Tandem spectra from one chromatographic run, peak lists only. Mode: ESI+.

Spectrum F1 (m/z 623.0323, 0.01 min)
623.0313 : 86,
558.0173 : 35,
541.0093 : 12,
540.0074 : 100,
478.9857 : 5,
477.9902 : 43,
475.9959 : 24,
457.9841 : 8,
455.9893 : 20,
415.9690 : 13,
413.9780 : 14,
393.9703 : 26,
351.9604 : 10,
333.9478 : 5,
331.9536 : 11,
291.9392 : 5,
289.9436 : 8,
269.9376 : 5

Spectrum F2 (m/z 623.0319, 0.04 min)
623.0317 : 90,
558.0170 : 35,
541.0061 : 9,
540.0040 : 100,
478.9763 : 4,
477.9890 : 39,
475.9950 : 25,
457.9859 : 7,
455.9857 : 19,
415.9711 : 13,
413.9770 : 14,
393.9720 : 22,
373.9657 : 5,
351.9590 : 9,
331.9536 : 12,
329.9616 : 5,
289.9429 : 7,
269.9343 : 5

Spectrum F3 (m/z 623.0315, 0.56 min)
623.0312 : 98,
559.0172 : 5,
558.0159 : 35,
541.0110 : 12,
540.0073 : 100,
478.9893 : 6,
477.9899 : 43,
475.9927 : 24,
457.9839 : 6,
455.9887 : 24,
415.9730 : 14,
413.9781 : 19,
393.9714 : 24,
353.9537 : 5,
351.9576 : 10,
331.9529 : 15,
290.9266 : 5,
289.9450 : 8

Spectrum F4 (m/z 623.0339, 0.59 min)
623.0348 : 79,
558.0176 : 26,
541.0084 : 13,
540.0059 : 100,
478.9875 : 6,
477.9893 : 37,
475.9929 : 27,
457.9868 : 7,
455.9898 : 22,
415.9706 : 13,
413.9752 : 16,
393.9686 : 22,
351.9572 : 9,
331.9523 : 15,
291.9388 : 5,
290.9266 : 5,
289.9430 : 6,
287.9489 : 6

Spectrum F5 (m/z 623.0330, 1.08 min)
623.0328 : 95,
558.0193 : 38,
541.0085 : 13,
540.0051 : 100,
478.9815 : 6,
477.9899 : 43,
475.9914 : 23,
457.9810 : 9,
455.9880 : 18,
415.9762 : 14,
413.9756 : 15,
393.9716 : 22,
353.9544 : 7,
351.9618 : 8,
331.9545 : 12,
291.9393 : 6,
289.9460 : 8,
287.9474 : 6

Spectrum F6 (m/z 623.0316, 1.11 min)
623.0316 : 86,
558.0172 : 34,
541.0095 : 12,
540.0057 : 100,
477.9901 : 37,
475.9955 : 23,
457.9806 : 7,
455.9889 : 18,
415.9698 : 13,
413.9772 : 15,
393.9694 : 25,
373.9624 : 4,
353.9519 : 5,
351.9602 : 10,
333.9490 : 4,
331.9535 : 11,
289.9418 : 7,
287.9484 : 5

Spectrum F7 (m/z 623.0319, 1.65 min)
623.0343 : 92,
558.0184 : 29,
541.0037 : 13,
540.0068 : 100,
478.9784 : 6,
477.9884 : 41,
475.9931 : 26,
457.9849 : 7,
455.9881 : 24,
415.9730 : 14,
413.9745 : 16,
393.9692 : 27,
353.9594 : 6,
351.9637 : 8,
331.9524 : 13,
291.9405 : 6,
289.9427 : 8,
269.9405 : 5

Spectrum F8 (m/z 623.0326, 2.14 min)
623.0322 : 93,
558.0190 : 36,
541.0079 : 13,
540.0057 : 100,
478.9923 : 5,
477.9899 : 38,
475.9930 : 25,
457.9850 : 9,
455.9850 : 20,
415.9734 : 15,
413.9737 : 15,
393.9702 : 26,
391.9758 : 5,
353.9521 : 5,
351.9613 : 9,
331.9541 : 14,
291.9355 : 5,
289.9424 : 10

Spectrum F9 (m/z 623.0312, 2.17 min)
623.0298 : 97,
558.0151 : 29,
541.0086 : 14,
540.0082 : 100,
477.9898 : 42,
475.9944 : 24,
457.9842 : 7,
455.9841 : 21,
415.9691 : 15,
413.9768 : 17,
393.9697 : 23,
353.9572 : 6,
351.9598 : 10,
331.9525 : 14,
329.9584 : 6,
289.9441 : 9,
287.9491 : 6,
125.9909 : 6

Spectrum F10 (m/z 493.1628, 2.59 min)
493.1599 : 17,
319.1209 : 7,
318.1321 : 28,
317.1293 : 100,
299.1246 : 4,
272.0764 : 5,
256.0796 : 8,
228.0487 : 14

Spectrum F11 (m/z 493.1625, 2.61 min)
493.1667 : 10,
319.1211 : 6,
318.1260 : 17,
317.1313 : 100,
299.1328 : 5,
286.1112 : 4,
256.0756 : 5,
242.0578 : 4,
228.0460 : 11,
228.0184 : 6

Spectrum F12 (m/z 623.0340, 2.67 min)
623.0295 : 100,
558.0150 : 32,
541.0073 : 12,
540.0051 : 99,
477.9898 : 42,
475.9945 : 22,
457.9821 : 7,
455.9844 : 20,
415.9763 : 14,
413.9721 : 13,
393.9662 : 23,
373.9686 : 5,
353.9541 : 6,
351.9589 : 9,
331.9492 : 13,
289.9436 : 9,
287.9417 : 5,
269.9344 : 6

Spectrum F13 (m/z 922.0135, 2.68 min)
922.0115 : 100,
789.9737 : 3,
303.0681 : 3,
302.0739 : 10,
301.0712 : 49

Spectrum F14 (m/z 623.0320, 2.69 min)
623.0307 : 97,
559.0209 : 5,
558.0165 : 39,
541.0074 : 11,
540.0065 : 100,
477.9880 : 40,
475.9922 : 23,
457.9818 : 6,
455.9841 : 19,
415.9727 : 14,
413.9776 : 19,
393.9700 : 22,
373.9645 : 5,
353.9565 : 8,
351.9595 : 11,
331.9543 : 13,
329.9541 : 6,
289.9391 : 8

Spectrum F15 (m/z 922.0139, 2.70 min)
922.0132 : 100,
790.0019 : 3,
644.0342 : 1,
566.9810 : 2,
565.9626 : 2,
303.0728 : 2,
302.0761 : 3,
301.0727 : 34,
300.9798 : 2,
279.0763 : 1,
226.0236 : 1

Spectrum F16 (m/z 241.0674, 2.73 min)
216.0152 : 4,
198.1281 : 5,
197.1260 : 6,
196.1096 : 18,
187.0165 : 5,
171.1025 : 12,
170.0952 : 100,
169.0852 : 6,
168.0806 : 8,
136.0812 : 5,
118.0404 : 5,
95.0492 : 5

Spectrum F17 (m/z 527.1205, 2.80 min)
527.1140 : 27,
354.0918 : 8,
353.0887 : 37,
352.0992 : 21,
351.9760 : 6,
351.0859 : 100,
350.9948 : 9,
349.1165 : 10,
316.1115 : 6,
306.0410 : 6,
303.1185 : 7,
263.0356 : 6,
261.9873 : 5,
251.1364 : 5,
184.0741 : 15,
184.0354 : 6,
180.0648 : 5,
104.1032 : 6

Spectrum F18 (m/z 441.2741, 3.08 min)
441.2727 : 100,
439.2514 : 42,
439.1787 : 4,
397.2913 : 5,
384.2287 : 7,
382.2382 : 6,
363.1353 : 7,
359.2476 : 5,
322.1452 : 4,
270.0407 : 4,
267.1213 : 4,
236.0416 : 4,
199.0789 : 4,
198.1253 : 4,
184.0640 : 5,
182.0800 : 4,
142.1174 : 4,
117.0713 : 5

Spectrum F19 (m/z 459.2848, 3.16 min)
459.2834 : 100,
457.2478 : 3,
441.2670 : 18,
423.2655 : 4,
416.2086 : 4,
403.2724 : 5,
384.2588 : 4,
366.2361 : 4,
341.2635 : 8,
340.2592 : 27,
340.1958 : 4,
338.2433 : 6,
322.2383 : 3,
297.0301 : 3,
272.0935 : 3,
222.0935 : 3,
184.0700 : 7,
104.1021 : 4

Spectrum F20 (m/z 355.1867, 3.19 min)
277.1915 : 7,
271.1064 : 5,
257.1842 : 4,
250.0997 : 5,
207.0280 : 4,
199.0838 : 8,
198.0825 : 10,
198.0623 : 6,
181.0671 : 11,
180.0655 : 100,
179.0749 : 7,
152.0690 : 14,
138.0536 : 14,
126.0224 : 8

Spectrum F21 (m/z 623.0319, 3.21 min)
623.0314 : 85,
558.0177 : 38,
541.0034 : 11,
540.0055 : 100,
477.9887 : 44,
475.9922 : 24,
457.9904 : 8,
455.9850 : 21,
415.9709 : 12,
413.9792 : 16,
393.9693 : 26,
353.9523 : 6,
351.9602 : 8,
333.9509 : 5,
331.9538 : 12,
291.9383 : 6,
289.9424 : 8,
287.9459 : 5

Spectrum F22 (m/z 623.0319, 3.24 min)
623.0323 : 90,
558.0158 : 36,
541.0082 : 15,
540.0048 : 100,
478.9908 : 6,
477.9903 : 44,
475.9928 : 26,
457.9815 : 8,
455.9871 : 24,
415.9730 : 15,
413.9753 : 15,
393.9715 : 26,
353.9534 : 5,
351.9570 : 6,
331.9505 : 14,
290.9281 : 6,
289.9392 : 9,
269.9373 : 6

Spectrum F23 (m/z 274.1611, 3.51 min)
272.2035 : 8,
263.2200 : 9,
262.2109 : 18,
248.1988 : 5,
221.1727 : 5,
220.1714 : 21,
192.1361 : 7,
185.0780 : 5,
184.0724 : 100,
179.1297 : 6,
136.0768 : 6,
124.9955 : 18,
122.0626 : 5,
105.1048 : 6,
104.1068 : 26,
104.0749 : 6,
98.9814 : 8,
98.9588 : 5

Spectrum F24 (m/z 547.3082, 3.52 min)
545.3069 : 5,
489.2436 : 14,
488.2379 : 40,
488.1206 : 5,
365.2572 : 6,
364.2464 : 29,
309.2097 : 5,
308.2276 : 13,
291.1866 : 4,
290.2069 : 16,
214.0993 : 5,
185.0789 : 6,
184.0723 : 100,
148.0035 : 6,
126.0127 : 4,
125.0001 : 7,
116.0660 : 5,
104.1075 : 16

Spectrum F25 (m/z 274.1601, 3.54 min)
262.2172 : 27,
220.1663 : 23,
206.1508 : 5,
192.1368 : 11,
184.0710 : 100,
179.1318 : 18,
178.1218 : 6,
155.0110 : 6,
124.9986 : 18,
122.0576 : 5,
104.1049 : 33,
98.9852 : 8

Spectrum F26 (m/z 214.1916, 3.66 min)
196.1141 : 32,
187.1219 : 14,
186.0910 : 25,
185.0803 : 40,
184.0755 : 100,
184.0316 : 11,
182.1608 : 17,
181.0866 : 24,
180.0804 : 29,
175.0636 : 9,
172.1031 : 13,
170.0966 : 15,
158.0616 : 13,
157.0878 : 45,
143.0687 : 32,
139.1273 : 13,
137.0430 : 9,
119.0510 : 13

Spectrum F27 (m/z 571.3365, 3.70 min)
571.3398 : 100,
569.3483 : 3,
569.2739 : 3,
568.2960 : 3,
554.3333 : 2,
554.2945 : 2,
553.3140 : 3,
497.2813 : 3,
496.3045 : 5,
496.2647 : 2,
443.2344 : 2,
425.2313 : 2,
405.2196 : 2,
321.2206 : 2,
307.1788 : 2,
184.0742 : 8,
169.0870 : 2,
148.0735 : 2

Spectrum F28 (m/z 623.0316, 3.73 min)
623.0333 : 88,
559.0148 : 5,
558.0178 : 36,
541.0093 : 15,
540.0052 : 100,
478.9876 : 6,
477.9875 : 38,
475.9958 : 22,
457.9825 : 7,
455.9869 : 21,
415.9723 : 14,
413.9756 : 18,
393.9691 : 26,
373.9659 : 5,
351.9573 : 9,
331.9556 : 13,
290.9229 : 5,
289.9449 : 7

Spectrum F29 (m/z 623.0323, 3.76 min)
623.0307 : 81,
558.0153 : 33,
541.0058 : 14,
540.0067 : 100,
478.9812 : 6,
477.9869 : 40,
475.9931 : 27,
457.9889 : 7,
455.9872 : 20,
415.9685 : 15,
413.9786 : 16,
393.9726 : 25,
373.9648 : 6,
353.9597 : 7,
351.9600 : 10,
331.9522 : 13,
289.9409 : 9,
287.9461 : 6

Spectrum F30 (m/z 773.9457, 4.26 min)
516.2977 : 10,
499.2913 : 9,
498.2870 : 25,
481.2806 : 12,
480.2761 : 41,
464.2668 : 9,
463.2686 : 30,
462.2654 : 100,
338.2548 : 4,
337.2509 : 16

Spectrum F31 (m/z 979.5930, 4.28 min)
516.2973 : 6,
499.2888 : 6,
498.2868 : 20,
481.2786 : 11,
480.2762 : 40,
465.3011 : 10,
464.2962 : 35,
463.2683 : 29,
462.2656 : 100,
447.2912 : 9,
446.2887 : 31,
428.2794 : 12,
410.2658 : 7,
353.2459 : 5,
337.2508 : 17,
335.2348 : 6

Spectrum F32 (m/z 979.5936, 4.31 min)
516.2941 : 6,
499.2928 : 7,
498.2878 : 17,
481.2789 : 11,
480.2773 : 40,
465.3016 : 14,
464.2983 : 49,
463.2711 : 34,
462.2655 : 100,
447.2902 : 10,
446.2874 : 38,
428.2785 : 18,
410.2612 : 5,
353.2497 : 11,
338.2573 : 6,
337.2489 : 21,
335.2381 : 10,
319.2398 : 5

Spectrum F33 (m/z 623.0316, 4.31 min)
623.0322 : 94,
558.0151 : 32,
541.0087 : 12,
540.0051 : 100,
478.9823 : 5,
477.9883 : 39,
475.9936 : 22,
457.9842 : 7,
455.9876 : 17,
415.9703 : 14,
413.9791 : 14,
395.9671 : 5,
393.9711 : 20,
373.9620 : 5,
351.9586 : 9,
331.9520 : 13,
289.9433 : 6,
287.9485 : 5

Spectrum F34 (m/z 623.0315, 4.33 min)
623.0308 : 85,
558.0154 : 36,
541.0068 : 11,
540.0059 : 100,
477.9888 : 39,
475.9941 : 25,
457.9832 : 7,
455.9867 : 23,
415.9730 : 16,
413.9760 : 17,
393.9701 : 27,
373.9669 : 5,
351.9576 : 8,
331.9550 : 14,
329.9573 : 5,
290.9294 : 6,
289.9458 : 7,
287.9498 : 6

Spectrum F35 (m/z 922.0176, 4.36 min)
922.0136 : 100,
789.9622 : 4,
560.2664 : 3,
554.2411 : 4,
518.2941 : 7,
517.3002 : 4,
516.3032 : 7,
516.2755 : 6,
502.3190 : 6,
498.2829 : 4,
480.2823 : 8,
463.2717 : 7,
463.2220 : 4,
462.2715 : 20,
427.2430 : 3,
388.2837 : 3,
337.2573 : 4,
104.0957 : 3

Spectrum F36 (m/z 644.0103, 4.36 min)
644.0102 : 32,
642.4406 : 8,
642.3955 : 6,
642.3323 : 9,
641.3569 : 10,
573.2749 : 6,
572.2512 : 8,
556.2484 : 5,
555.2488 : 25,
554.2463 : 100,
554.1412 : 7,
462.2544 : 9,
448.3042 : 6,
430.2978 : 5,
429.2685 : 5,
427.2447 : 8,
184.0688 : 8,
144.0930 : 7

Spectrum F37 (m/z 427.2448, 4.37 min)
427.2461 : 100,
425.2328 : 13,
411.2761 : 9,
335.2335 : 9,
319.2350 : 7,
293.1837 : 6,
249.1816 : 6,
241.1572 : 7,
227.1419 : 7,
225.1627 : 9,
209.1532 : 7,
199.1501 : 11,
199.1134 : 9,
197.1307 : 14,
184.0755 : 7,
173.1309 : 6,
145.0952 : 9,
119.0821 : 10

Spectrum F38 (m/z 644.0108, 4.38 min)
641.3596 : 13,
628.2917 : 9,
572.2626 : 12,
572.2286 : 12,
560.2691 : 8,
556.2559 : 9,
555.2500 : 49,
554.2470 : 100,
554.1369 : 17,
291.1739 : 8,
275.1731 : 8,
184.0697 : 17,
175.1507 : 8,
175.0821 : 9,
168.0996 : 8,
168.0589 : 9,
161.1382 : 9,
150.0923 : 9

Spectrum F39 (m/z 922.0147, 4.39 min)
922.0172 : 100,
790.0008 : 4,
677.9764 : 2,
560.2659 : 3,
554.2610 : 2,
531.3383 : 3,
518.2919 : 5,
516.2887 : 2,
504.2642 : 3,
502.2589 : 2,
498.3008 : 5,
481.2709 : 2,
480.2871 : 7,
462.2637 : 12,
435.1805 : 2,
337.2542 : 4,
184.0694 : 3,
104.1018 : 3

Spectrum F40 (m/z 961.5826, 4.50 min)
502.2414 : 8,
500.2885 : 8,
499.2916 : 19,
498.2878 : 100,
486.2809 : 18,
482.2741 : 6,
481.2777 : 21,
480.2755 : 68,
464.2988 : 13,
462.2649 : 7,
446.2884 : 7,
428.2768 : 18,
410.2661 : 11,
373.2789 : 7,
356.2614 : 7,
355.2612 : 21,
335.2331 : 13,
309.2518 : 7

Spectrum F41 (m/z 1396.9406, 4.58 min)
933.6252 : 4,
932.6336 : 14,
931.6256 : 22,
468.3193 : 5,
467.3212 : 31,
466.3150 : 100,
449.3107 : 8,
448.3043 : 30,
431.2973 : 9,
430.2946 : 35,
413.2834 : 5,
412.2812 : 14

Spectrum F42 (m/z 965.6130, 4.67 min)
482.2894 : 4,
480.2791 : 5,
467.3234 : 7,
466.3126 : 25,
465.2825 : 8,
464.2816 : 27,
449.3068 : 7,
448.3032 : 23,
431.2948 : 20,
430.2952 : 69,
413.2864 : 32,
412.2836 : 100,
338.2524 : 5,
337.2525 : 21,
319.2411 : 6

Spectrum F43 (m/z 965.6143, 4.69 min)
500.3008 : 12,
483.2945 : 5,
482.2908 : 12,
467.3130 : 8,
466.3132 : 30,
465.2872 : 26,
464.2813 : 81,
449.3046 : 10,
448.3048 : 32,
432.3006 : 4,
431.2975 : 24,
430.2936 : 85,
413.2873 : 28,
412.2836 : 100,
339.2654 : 5,
338.2538 : 6,
337.2504 : 17,
257.2275 : 5

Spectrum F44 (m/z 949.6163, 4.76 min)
500.3023 : 10,
482.2914 : 16,
466.2840 : 10,
465.2837 : 30,
464.2809 : 100,
433.3132 : 6,
432.3078 : 20,
415.3029 : 16,
414.2986 : 52,
339.2670 : 7

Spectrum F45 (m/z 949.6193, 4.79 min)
500.3024 : 9,
482.2927 : 12,
466.2848 : 12,
465.2859 : 32,
464.2813 : 100,
450.2994 : 5,
449.3078 : 29,
448.3031 : 75,
432.3124 : 15,
431.2924 : 4,
430.2942 : 11,
415.3008 : 10,
414.3001 : 42,
373.2747 : 10,
355.2625 : 13,
339.2675 : 6,
337.2585 : 4,
309.2524 : 7

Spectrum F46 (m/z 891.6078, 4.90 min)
504.3139 : 9,
503.3155 : 35,
502.3128 : 100,
502.2010 : 5,
500.2932 : 15,
500.2231 : 4,
499.2741 : 4,
498.2694 : 4,
465.2925 : 5,
464.2836 : 15,
413.2817 : 14,
412.2804 : 52,
392.3001 : 4,
391.3001 : 10,
390.2996 : 38,
373.2731 : 15,
355.2590 : 12,
309.2552 : 9

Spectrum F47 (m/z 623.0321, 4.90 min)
623.0333 : 85,
558.0176 : 39,
541.0078 : 12,
540.0064 : 100,
478.9825 : 5,
477.9878 : 44,
475.9934 : 28,
457.9819 : 7,
455.9850 : 21,
445.3307 : 7,
415.9731 : 18,
413.9773 : 16,
393.9718 : 21,
371.9612 : 5,
351.9602 : 11,
331.9538 : 13,
290.9258 : 5,
287.9470 : 6

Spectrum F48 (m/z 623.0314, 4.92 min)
623.0312 : 100,
558.0176 : 32,
541.0140 : 14,
540.0060 : 98,
477.9896 : 41,
475.9906 : 18,
457.9753 : 6,
455.9850 : 21,
415.9695 : 14,
413.9791 : 16,
393.9721 : 26,
353.9531 : 6,
351.9618 : 9,
331.9572 : 15,
291.9399 : 7,
290.9297 : 6,
289.9384 : 6,
287.9504 : 6

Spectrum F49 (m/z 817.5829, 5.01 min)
503.3213 : 21,
502.3083 : 36,
502.2460 : 11,
473.2988 : 21,
472.3082 : 45,
414.3013 : 14,
413.2841 : 10,
412.2647 : 21,
368.2356 : 18,
368.2063 : 9,
367.2446 : 100,
365.2375 : 9,
355.2619 : 9,
354.2839 : 11,
339.2597 : 9,
236.1125 : 11,
185.0723 : 9,
184.0732 : 36

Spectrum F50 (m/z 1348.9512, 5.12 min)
901.6409 : 4,
900.6386 : 14,
899.6353 : 23,
452.3265 : 5,
451.3229 : 31,
450.3196 : 100,
433.3127 : 9,
432.3091 : 33,
415.3019 : 10,
414.2986 : 33

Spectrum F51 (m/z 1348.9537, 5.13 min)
900.6386 : 10,
899.6371 : 16,
452.3264 : 5,
451.3231 : 28,
450.3196 : 100,
433.3124 : 9,
432.3091 : 31,
415.3026 : 8,
414.2985 : 31

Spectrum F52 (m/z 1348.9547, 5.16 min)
899.6461 : 7,
452.3302 : 5,
451.3228 : 29,
450.3207 : 100,
433.3107 : 10,
432.3084 : 36,
415.3016 : 11,
414.2963 : 41

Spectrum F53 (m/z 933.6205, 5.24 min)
489.3185 : 6,
488.2804 : 4,
486.2999 : 8,
485.3072 : 34,
484.3019 : 100,
473.3040 : 5,
472.3036 : 26,
470.2722 : 5,
450.3212 : 6,
432.3173 : 6,
431.3089 : 5,
414.3019 : 17,
413.3010 : 10

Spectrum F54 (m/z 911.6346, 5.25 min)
484.3072 : 12,
472.3045 : 9,
463.3264 : 11,
462.3225 : 33,
450.3164 : 18,
448.3095 : 6,
432.3097 : 22,
430.2946 : 8,
428.3011 : 6,
428.2716 : 5,
415.3027 : 23,
414.2996 : 100,
412.2814 : 6,
355.2636 : 12,
339.2641 : 14,
337.2447 : 5,
310.2540 : 5,
309.2479 : 9

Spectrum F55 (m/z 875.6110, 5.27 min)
486.3132 : 14,
485.3100 : 17,
484.3022 : 68,
483.2933 : 31,
482.2879 : 100,
414.3034 : 8

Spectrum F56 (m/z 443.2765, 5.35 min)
443.2792 : 100,
441.2578 : 5,
338.2546 : 6,
337.2558 : 19,
309.2602 : 6,
243.1738 : 7,
241.1566 : 9,
237.1530 : 5,
213.1643 : 13,
201.1705 : 6,
187.1473 : 6,
186.1380 : 6,
184.0752 : 16,
173.1221 : 10,
171.1206 : 7,
157.1017 : 8,
145.1034 : 7,
107.0860 : 6

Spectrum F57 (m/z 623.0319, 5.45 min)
623.0314 : 80,
558.0156 : 33,
541.0078 : 14,
540.0082 : 100,
478.9852 : 7,
477.9911 : 44,
475.9918 : 25,
457.9823 : 7,
455.9867 : 22,
415.9737 : 13,
413.9771 : 15,
395.9597 : 5,
393.9708 : 22,
354.9393 : 5,
351.9607 : 8,
331.9539 : 15,
289.9454 : 9,
287.9445 : 6

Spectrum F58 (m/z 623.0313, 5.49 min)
623.0312 : 93,
558.0131 : 33,
541.0096 : 13,
540.0042 : 100,
486.3202 : 6,
477.9876 : 39,
475.9903 : 22,
457.9819 : 6,
455.9908 : 19,
415.9721 : 18,
413.9749 : 16,
395.9558 : 6,
393.9709 : 23,
352.9465 : 6,
351.9648 : 9,
331.9510 : 12,
289.9476 : 8,
204.0854 : 7

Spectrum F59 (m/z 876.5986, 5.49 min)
488.3341 : 5,
487.3198 : 32,
486.3189 : 100,
429.3120 : 5,
428.3124 : 11,
409.2521 : 4,
184.0714 : 4

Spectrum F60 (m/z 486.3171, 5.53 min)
486.3168 : 100,
484.3012 : 21

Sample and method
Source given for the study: animalia
Instrument: maXis
Preparation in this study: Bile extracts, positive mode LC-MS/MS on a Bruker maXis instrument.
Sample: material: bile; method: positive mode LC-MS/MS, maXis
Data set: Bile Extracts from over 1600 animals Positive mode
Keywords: Bile Acids, Animals, Bile Salts
